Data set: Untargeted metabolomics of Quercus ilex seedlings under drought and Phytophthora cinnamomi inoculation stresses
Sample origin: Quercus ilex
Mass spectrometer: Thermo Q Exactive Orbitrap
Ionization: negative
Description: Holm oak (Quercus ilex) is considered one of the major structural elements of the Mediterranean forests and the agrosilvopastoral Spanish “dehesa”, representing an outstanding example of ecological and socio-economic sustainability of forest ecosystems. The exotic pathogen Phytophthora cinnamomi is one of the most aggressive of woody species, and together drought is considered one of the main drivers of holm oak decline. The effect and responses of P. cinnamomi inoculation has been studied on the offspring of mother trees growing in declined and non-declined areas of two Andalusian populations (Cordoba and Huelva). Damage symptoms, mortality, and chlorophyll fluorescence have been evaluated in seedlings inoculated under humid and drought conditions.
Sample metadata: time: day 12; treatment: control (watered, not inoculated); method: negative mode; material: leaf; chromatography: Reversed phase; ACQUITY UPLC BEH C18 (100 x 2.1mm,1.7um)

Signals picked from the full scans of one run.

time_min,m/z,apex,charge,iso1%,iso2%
0.04,89.024,1.0e6,-,-,-
0.06,96.972,9.4e5,1,14,76
0.06,96.966,5.2e5,-,-,-
0.08,221.947,9.4e5,-,-,-
0.08,315.845,6.7e5,-,-,-
0.08,75.009,5.5e5,-,-,-
0.09,198.936,2.9e6,-,-,-
0.09,142.975,2.1e6,-,-,-
0.09,232.944,1.4e6,-,-,-
0.09,309.879,1.4e6,-,-,-
0.09,248.960,1.0e6,-,-,-
0.09,154.928,8.9e5,-,-,-
0.09,233.930,5.9e5,-,-,-
0.09,87.009,5.0e5,-,-,-
0.12,96.967,4.8e5,-,-,-
0.13,336.887,7.3e5,-,-,-
0.17,142.975,1.7e6,-,-,-
0.19,117.929,2.0e6,-,-,-
0.19,96.972,4.8e5,-,-,-
0.31,112.982,2.0e6,-,-,-
0.32,96.973,5.0e5,-,-,-
0.34,100.933,2.9e6,-,-,-
0.38,198.895,6.4e5,-,-,-
0.39,231.931,1.8e6,-,-,-
0.39,190.928,1.2e6,-,-,-
0.39,237.897,1.1e6,-,-,-
0.39,146.938,6.3e5,-,-,-
0.41,232.931,9.1e5,-,-,-
0.41,256.955,8.5e5,-,-,-
0.42,164.944,2.8e6,-,-,-
0.42,275.906,1.8e6,1,12,-
0.42,322.941,1.6e6,-,-,-
0.42,294.902,1.3e6,-,-,-
0.42,192.939,1.3e6,-,-,-
0.42,148.950,1.2e6,-,-,-
0.42,212.947,9.4e5,-,-,-
0.42,324.930,7.1e5,-,-,-
0.42,324.939,5.2e5,-,-,-
0.42,208.917,4.8e5,-,-,-
0.43,132.923,1.2e6,-,-,-
0.43,292.958,9.0e5,-,-,-
0.43,264.963,7.2e5,-,-,-
0.45,276.954,4.4e6,-,-,-
0.45,304.914,4.4e6,-,-,-
0.45,417.892,2.6e6,-,-,-
0.45,131.984,2.0e6,1,10,-
0.45,102.989,1.6e6,-,-,-
0.45,146.961,1.5e6,-,-,-
0.45,145.942,1.1e6,-,-,-
0.45,178.949,8.3e5,-,-,-
0.45,292.929,8.2e5,-,-,-
0.45,312.951,8.2e5,-,-,-
0.45,70.999,7.8e5,-,-,-
0.45,144.999,7.0e5,-,-,-
0.45,86.994,5.9e5,-,-,-
0.45,275.917,5.4e5,-,-,-
0.46,470.904,2.4e6,1,29,-
0.46,189.931,2.1e6,-,-,-
0.46,454.927,1.9e6,-,-,-
0.47,227.966,4.7e6,1,20,-
0.47,150.983,4.4e6,-,-,-
0.47,408.933,2.7e6,-,-,-
0.47,152.978,2.2e6,-,-,-
0.47,242.944,1.1e6,-,-,-
0.49,176.962,3.0e6,-,-,-
0.50,180.931,2.5e6,-,-,-
0.51,78.959,4.9e6,-,-,-
0.51,116.928,4.0e6,-,-,-
0.52,263.017,4.3e6,-,-,-
0.52,213.017,4.2e6,-,-,-
0.52,235.045,4.1e6,-,-,-
0.52,279.037,3.6e6,-,-,-
0.52,347.075,3.4e6,-,-,-
0.52,471.135,3.3e6,-,-,-
0.52,278.981,3.2e6,-,-,-
0.52,507.156,3.2e6,-,-,-
0.52,325.114,3.2e6,-,-,-
0.52,85.029,3.1e6,-,-,-
0.52,103.004,3.1e6,-,-,-
0.52,251.041,2.8e6,-,-,-
0.52,307.034,2.7e6,-,-,-
0.52,243.018,2.6e6,-,-,-
0.52,253.056,2.4e6,-,-,-
0.52,259.013,2.2e6,-,-,-
0.52,359.119,2.2e6,-,-,-
0.52,179.019,2.1e6,-,-,-
0.52,73.029,2.0e6,-,-,-
0.52,521.172,1.3e6,-,-,-
0.52,91.460,1.3e6,-,-,-
0.52,97.959,1.2e6,-,-,-
0.52,255.072,8.0e5,-,-,-
0.54,409.078,3.7e6,-,-,-
0.54,411.080,3.3e6,-,-,-
0.54,335.029,3.3e6,-,-,-
0.54,138.971,3.3e6,-,-,-
0.54,447.136,3.3e6,-,-,-
0.54,385.098,2.5e6,-,-,-
0.54,409.065,2.5e6,-,-,-
0.54,136.033,2.5e6,-,-,-
0.54,563.182,2.0e6,-,-,-
0.54,265.056,1.5e6,-,-,-
0.54,281.051,1.3e6,-,-,-
0.54,549.167,1.2e6,-,-,-
0.54,393.083,1.1e6,-,-,-
0.54,95.014,1.1e6,-,-,-
0.54,203.031,9.9e5,-,-,-
0.54,178.044,9.2e5,-,-,-
0.55,503.162,4.7e6,-,-,-
0.55,95.782,4.0e6,-,-,-
0.55,263.041,3.2e6,-,-,-
0.55,196.976,3.0e6,-,-,-
0.55,189.040,2.3e6,-,-,-
0.55,415.109,2.2e6,-,-,-
0.55,451.074,2.2e6,-,-,-
0.55,339.092,2.1e6,-,-,-
0.55,221.066,1.9e6,-,-,-
0.55,501.146,1.3e6,-,-,-
0.55,192.345,1.3e6,-,-,-
0.55,335.115,1.2e6,-,-,-
0.55,487.167,1.0e6,-,-,-
0.55,93.034,9.9e5,-,-,-
0.55,140.986,9.1e5,-,-,-
0.56,75.009,4.8e6,-,-,-
0.56,187.036,4.3e6,-,-,-
0.56,408.119,3.6e6,-,-,-
0.56,348.098,3.5e6,-,-,-
0.56,144.030,3.1e6,-,-,-
0.56,353.072,3.0e6,-,-,-
0.56,473.151,2.7e6,-,-,-
0.56,175.025,2.6e6,-,-,-
0.56,84.951,2.6e6,-,-,-
0.56,174.040,2.5e6,-,-,-
0.56,311.098,2.5e6,-,-,-
0.56,211.082,2.4e6,-,-,-
0.56,407.063,2.0e6,-,-,-
0.56,331.067,1.7e6,-,-,-
0.56,303.012,1.7e6,-,-,-
0.56,483.067,1.5e6,-,-,-
0.56,523.130,1.4e6,-,-,-
0.56,189.779,1.4e6,-,-,-
0.56,337.042,1.4e6,-,-,-
0.56,343.124,1.3e6,-,-,-
0.56,145.014,1.1e6,-,-,-
0.56,633.072,1.1e6,-,-,-
0.56,183.006,9.6e5,-,-,-
0.56,195.033,9.5e5,-,-,-
0.56,249.061,8.3e5,-,-,-
0.57,99.009,4.4e6,-,-,-
0.57,181.072,4.3e6,-,-,-
0.57,355.031,3.9e6,-,-,-
0.57,159.030,2.4e6,-,-,-
0.57,127.004,2.3e6,-,-,-
0.57,118.998,2.2e6,-,-,-
0.57,232.046,2.2e6,-,-,-
0.57,72.993,1.9e6,-,-,-
0.57,259.057,1.8e6,-,-,-
0.57,343.066,1.8e6,-,-,-
0.57,783.067,1.5e6,-,-,-
0.57,320.067,1.5e6,-,-,-
0.57,395.086,1.5e6,-,-,-
0.57,141.019,1.4e6,-,-,-
0.57,535.130,7.8e5,-,-,-
0.57,329.108,5.8e5,-,-,-
0.58,134.894,4.4e6,-,-,-
0.58,419.048,3.9e6,-,-,-
0.58,321.013,3.5e6,-,-,-
0.58,170.993,3.2e6,-,-,-
0.58,436.030,2.9e6,-,-,-
0.58,481.096,2.6e6,-,-,-
0.58,645.187,2.2e6,-,-,-
0.58,441.033,2.0e6,-,-,-
0.58,117.019,1.8e6,-,-,-
0.58,139.003,1.2e6,-,-,-
0.58,247.027,1.1e6,-,-,-
0.58,136.891,1.1e6,-,-,-
0.58,188.056,1.1e6,-,-,-
0.58,579.029,1.1e6,-,-,-
0.58,181.017,1.0e6,-,-,-
0.58,429.033,1.0e6,-,-,-
0.58,204.051,9.4e5,-,-,-
0.58,318.997,8.1e5,-,-,-
0.59,405.101,4.6e6,1,20,-
0.59,304.982,2.2e6,-,-,-
0.59,745.174,2.1e6,-,-,-
0.59,98.964,1.6e6,-,-,-
0.59,403.033,1.2e6,-,-,-
0.59,303.083,1.1e6,-,-,-
0.59,435.125,1.1e6,-,-,-
0.59,160.061,1.1e6,-,-,-
0.59,132.290,8.9e5,-,-,-
0.59,743.158,8.6e5,-,-,-
0.59,455.104,8.0e5,-,-,-
0.59,290.088,7.5e5,-,-,-
0.59,341.029,7.5e5,-,-,-
0.59,207.641,6.1e5,-,-,-
0.61,311.005,4.5e6,-,-,-
0.61,78.959,3.7e6,-,-,-
0.61,194.937,3.2e6,-,-,-
0.61,443.140,3.2e6,-,-,-
0.61,228.981,2.0e6,-,-,-
